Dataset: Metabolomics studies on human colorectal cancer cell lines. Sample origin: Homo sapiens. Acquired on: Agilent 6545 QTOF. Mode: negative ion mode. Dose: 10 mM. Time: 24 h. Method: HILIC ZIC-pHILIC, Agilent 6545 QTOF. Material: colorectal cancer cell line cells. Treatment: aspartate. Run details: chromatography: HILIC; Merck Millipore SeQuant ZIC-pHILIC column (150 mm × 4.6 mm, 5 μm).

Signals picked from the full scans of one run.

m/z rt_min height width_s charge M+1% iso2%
116.960 20.91 8.5e3 78 - - -
236.879 20.99 4.1e3 57 - - -
144.991 21.03 3.2e3 99 - - -
276.874 21.07 2.7e3 44 - - -
88.988 21.08 5.0e3 174 - - -
358.822 21.09 2.5e3 13 - - -
78.978 21.12 2.6e3 16 - - -
72.970 21.13 5.3e3 65 - - -
331.001 21.14 2.2e3 23 - - -
241.965 21.14 2.2e3 14 - - -
394.998 21.19 2.5e3 29 - - -
310.900 21.22 2.3e3 17 - - -
342.847 21.23 2.2e3 32 - - -
560.900 21.24 3.4e3 7 - - -
155.066 21.24 2.7e3 45 - - -
100.986 21.25 3.7e3 45 - - -
337.926 21.25 2.6e3 14 - - -
188.981 21.26 8.3e3 155 - - -
435.083 21.27 2.8e3 68 - - -
234.925 21.27 2.5e3 3 - - -
144.975 21.28 3.7e3 37 - - -
120.053 21.31 5.3e3 44 - - -
259.032 21.32 1.1e4 23 1 12 -
255.233 21.32 2.6e3 72 - - -
156.959 21.32 2.4e3 8 - - -
234.922 21.33 2.6e3 7 - - -
222.885 21.33 2.5e3 41 - - -
417.095 21.35 3.5e3 9 - - -
260.016 21.35 2.2e3 24 - - -
139.014 21.36 2.2e3 68 - - -
398.793 21.39 2.2e3 18 - - -
310.900 21.44 3.2e3 7 - - -
234.925 21.44 3.0e3 9 - - -
331.001 21.44 2.2e3 37 - - -
435.087 21.48 2.4e3 5 - - -
394.998 21.48 2.3e3 12 - - -
281.002 21.49 2.2e3 17 - - -
189.030 21.49 2.1e3 37 - - -
337.926 21.50 2.6e3 24 - - -
111.009 21.50 2.2e3 5 - - -
603.988 21.51 2.5e3 6 - - -
257.931 21.51 2.2e3 3 - - -
231.005 21.54 2.2e3 93 - - -
352.098 21.59 3.8e3 9 - - -
156.960 21.59 3.0e3 10 - - -
366.844 21.59 2.2e3 46 - - -
166.055 21.63 2.5e3 38 - - -
188.998 21.71 4.4e3 153 - - -
257.925 21.71 2.7e3 11 - - -
138.956 21.72 3.0e3 5 - - -
326.031 21.75 2.6e3 20 - - -
580.029 21.77 3.0e3 21 1 41 -
234.941 21.78 2.7e3 18 - - -
601.008 21.79 4.0e3 20 - - -
638.965 21.79 3.0e3 21 1 26 -
310.922 21.79 2.4e3 6 - - -
616.983 21.80 2.7e3 20 - - -
189.031 21.81 2.5e3 22 - - -
204.930 21.83 3.2e3 121 - - -
560.900 21.84 3.0e3 11 - - -
156.960 21.88 4.1e3 5 - - -
293.176 21.88 2.2e3 46 - - -
116.941 21.89 2.3e3 8 - - -
579.053 21.90 7.0e3 6 - - -
96.989 21.92 4.5e3 7 - - -
216.981 21.92 2.3e3 21 - - -
603.988 21.92 2.1e3 11 - - -
138.956 21.93 2.2e3 7 - - -
210.990 21.94 2.6e3 166 - - -
294.895 21.95 2.3e3 10 - - -
417.096 21.97 7.5e3 7 - - -
313.952 21.97 2.6e3 26 - - -
444.996 21.98 2.3e3 11 - - -
352.098 21.99 6.5e3 25 - - -
418.080 22.01 3.5e3 5 1 28 -
258.940 22.02 4.6e3 174 - - -
544.966 22.03 3.3e3 157 - - -
281.002 22.03 2.3e3 31 - - -
234.925 22.04 6.1e3 9 - - -
174.971 22.07 6.6e3 5 - - -
233.943 22.07 4.0e3 41 - - -
244.906 22.11 4.0e3 64 - - -
293.891 22.11 2.9e3 32 - - -
313.952 22.11 2.7e3 11 - - -
270.939 22.11 2.6e3 47 - - -
156.960 22.15 5.1e3 5 - - -
394.999 22.15 2.6e3 37 - - -
418.076 22.16 4.1e3 53 - - -
210.972 22.18 5.2e3 159 - - -
120.053 22.20 5.2e3 5 - - -
352.098 22.27 6.5e3 7 - - -
326.035 22.28 3.0e3 5 - - -
289.950 22.28 2.3e3 56 - - -
139.000 22.29 3.7e3 16 - - -
417.096 22.30 8.9e3 5 - - -
267.160 22.30 2.2e3 30 - - -
394.998 22.31 2.4e3 3 - - -
139.013 22.33 2.3e3 6 - - -
418.099 22.34 2.6e3 37 - - -
560.902 22.36 3.4e3 5 - - -
326.033 22.37 3.1e3 12 - - -
197.958 22.38 3.8e3 294 - - -
188.955 22.38 2.8e3 53 - - -
241.964 22.38 2.2e3 69 - - -
430.973 22.39 2.2e3 72 - - -
238.979 22.40 3.2e3 64 - - -
337.926 22.40 2.4e3 51 - - -
325.184 22.40 2.3e3 68 - - -
310.876 22.41 3.2e3 79 - - -
270.939 22.42 2.8e3 59 - - -
444.997 22.42 2.5e3 14 - - -
287.953 22.43 3.4e3 129 - - -
281.107 22.43 3.2e3 53 - - -
293.176 22.43 2.5e3 99 - - -
156.946 22.45 9.9e3 68 - - -
144.061 22.45 2.5e3 143 - - -
137.936 22.46 3.6e3 131 - - -
394.998 22.46 2.4e3 27 - - -
311.902 22.46 2.2e3 24 - - -
257.925 22.47 2.5e3 23 - - -
120.053 22.48 5.3e3 13 - - -
234.943 22.48 3.2e3 5 - - -
435.107 22.50 2.2e3 15 - - -
228.932 22.51 3.2e3 125 - - -
78.978 22.51 2.9e3 11 - - -
242.980 22.51 2.2e3 31 - - -
111.002 22.51 2.2e3 4 - - -
353.079 22.52 4.0e3 98 - - -
416.089 22.52 3.6e3 130 - - -
239.158 22.54 2.7e3 60 - - -
233.942 22.55 4.8e3 30 - - -
263.097 22.55 3.1e3 56 - - -
189.032 22.55 2.7e3 42 - - -
147.029 22.57 2.4e3 47 - - -
138.986 22.58 6.8e3 60 - - -
156.960 22.59 5.4e3 5 - - -
417.096 22.60 9.1e3 13 1 32 -
560.900 22.60 2.5e3 22 - - -
292.911 22.61 7.0e3 56 - - -
197.975 22.61 2.2e3 161 - - -
288.969 22.63 6.4e3 143 - - -
96.961 22.63 3.1e3 72 - - -
257.926 22.63 2.5e3 3 - - -
199.954 22.64 2.2e3 201 - - -
166.054 22.65 2.9e3 89 - - -
435.106 22.65 2.2e3 3 - - -
320.062 22.66 4.2e3 18 - - -
173.974 22.67 1.1e4 168 - - -
139.000 22.67 3.7e3 8 - - -
320.083 22.67 2.7e3 14 - - -
77.981 22.68 3.2e3 167 - - -
302.051 22.69 4.1e3 15 - - -
156.960 22.70 4.8e3 14 - - -
313.952 22.70 3.9e3 31 - - -
353.102 22.70 2.1e3 24 - - -
350.869 22.74 2.5e3 59 - - -
120.053 22.75 5.4e3 15 - - -
435.106 22.75 2.5e3 12 - - -
115.934 22.76 3.0e3 191 - - -
336.919 22.77 2.2e3 34 - - -
196.921 22.78 2.2e3 37 - - -
326.031 22.81 3.3e3 36 - - -
174.971 22.83 7.7e3 9 - - -
78.977 22.85 3.1e3 43 - - -
156.947 22.86 9.7e3 101 - - -
257.925 22.86 2.9e3 26 - - -
391.908 22.90 3.4e3 89 - - -
209.009 22.90 2.2e3 20 - - -
223.170 22.91 2.6e3 83 - - -
188.052 22.92 2.3e3 128 - - -
188.939 22.94 5.0e3 129 - - -
326.052 22.94 2.1e3 7 - - -
234.939 22.95 3.6e3 8 - - -
313.930 22.96 7.5e3 151 - - -
352.098 22.96 6.2e3 7 - - -
366.927 22.96 3.1e3 128 - - -
165.018 22.99 2.7e3 31 - - -
373.083 22.99 2.3e3 72 - - -
120.053 23.00 5.3e3 55 - - -
144.045 23.00 4.3e3 125 - - -
293.891 23.00 4.3e3 96 - - -
155.963 23.01 8.2e3 151 - - -
122.983 23.02 3.0e3 139 - - -
174.971 23.03 7.7e3 7 - - -
189.034 23.03 2.8e3 18 - - -
603.988 23.04 2.2e3 11 - - -
231.005 23.04 2.2e3 76 - - -
121.030 23.04 2.2e3 53 - - -
188.956 23.07 2.8e3 27 - - -
292.911 23.09 8.7e3 99 - - -
115.921 23.10 5.7e3 167 - - -
274.881 23.10 2.8e3 60 - - -
96.960 23.10 2.5e3 45 - - -
394.999 23.11 2.8e3 18 - - -
234.924 23.12 7.1e3 43 - - -
122.968 23.12 5.2e3 157 - - -
302.928 23.12 2.2e3 113 - - -
435.107 23.13 2.6e3 5 - - -
233.924 23.16 9.0e3 141 - - -
293.912 23.20 2.4e3 34 - - -
